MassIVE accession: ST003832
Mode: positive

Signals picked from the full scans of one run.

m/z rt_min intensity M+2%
146.118 7.70 1.9e6 -
225.072 7.72 3.8e6 2
208.045 7.72 1.4e6 -
327.103 7.72 5.9e5 -
288.118 7.82 2.3e6 -
173.056 7.82 1.6e6 -
195.038 7.82 1.5e6 -
292.113 7.82 7.9e5 -
231.108 7.82 6.0e5 -
155.045 7.85 4.2e6 -
274.103 7.90 1.2e6 -
207.061 7.92 7.4e5 -
173.092 8.00 8.4e5 -
122.084 8.02 4.4e6 -
250.105 8.05 2.3e6 -
166.053 8.07 1.9e7 4
172.067 8.07 1.7e7 5
149.027 8.07 9.7e5 6
171.064 8.07 7.6e5 -
116.073 8.07 5.7e5 -
154.044 8.10 1.4e6 -
810.132 8.10 6.5e5 21
247.128 8.17 9.6e5 -
145.100 8.17 6.0e5 -
203.066 8.20 4.9e6 -
185.056 8.20 1.2e6 -
354.102 8.24 2.6e6 3
296.097 8.24 5.5e5 -
247.057 8.29 1.2e7 2
204.087 8.29 1.3e6 -
173.021 8.29 5.6e5 -
298.093 8.32 7.0e6 2
297.097 8.32 1.9e6 -
171.113 8.32 1.7e6 -
314.053 8.32 1.1e6 -
269.039 8.32 1.0e6 -
219.097 8.42 3.4e6 -
303.049 8.42 2.0e6 -
104.107 8.44 6.5e6 -
293.097 8.44 7.6e5 -
252.144 8.44 6.8e5 -
257.076 8.47 1.5e6 -
104.071 8.47 1.4e6 -
214.032 8.47 9.4e5 -
195.061 8.47 7.1e5 -
234.077 8.47 6.0e5 -
250.092 8.47 5.8e5 -
166.071 8.47 5.5e5 -
192.050 8.49 9.3e6 1
232.043 8.49 3.4e6 -
210.061 8.49 1.7e6 6
209.077 8.49 1.6e6 -
277.129 8.49 6.8e5 -
148.060 8.49 6.2e5 -
191.066 8.51 1.4e6 -
291.051 8.51 1.1e6 -
308.078 8.51 1.1e6 -
176.055 8.51 7.2e5 -
313.033 8.51 6.2e5 -
146.045 8.51 5.8e5 -
247.092 8.54 2.0e7 1
174.040 8.54 8.5e6 -
212.095 8.56 3.1e7 5
102.055 8.56 5.3e6 -
132.076 8.56 1.6e6 -
717.060 8.56 1.6e6 -
338.050 8.56 1.4e6 -
340.047 8.56 1.3e6 -
336.053 8.56 9.2e5 -
444.056 8.56 8.0e5 -
719.057 8.56 6.6e5 -
499.056 8.56 6.1e5 -
497.059 8.56 5.9e5 -
120.066 8.59 3.3e7 -
156.077 8.59 2.7e7 1
125.076 8.59 1.0e7 -
713.065 8.59 3.5e6 88
711.068 8.59 2.9e6 -
74.060 8.59 2.5e6 -
86.060 8.59 2.0e6 6
709.071 8.59 1.5e6 -
107.065 8.59 1.1e6 -
265.111 8.59 1.1e6 -
265.066 8.59 9.7e5 -
248.040 8.59 9.5e5 -
110.071 8.59 9.5e5 -
78.067 8.59 8.8e5 -
446.053 8.59 7.8e5 -
270.148 8.59 6.6e5 -
342.044 8.59 5.6e5 -
165.088 8.61 3.1e7 -
118.079 8.61 2.4e6 -
164.085 8.61 1.2e6 -
132.066 8.64 1.2e8 1
133.069 8.64 7.2e6 -
114.055 8.64 7.1e5 -
322.124 8.66 6.1e5 -
125.000 8.66 5.6e5 -
104.107 8.69 9.3e6 -
94.062 8.69 5.6e5 -
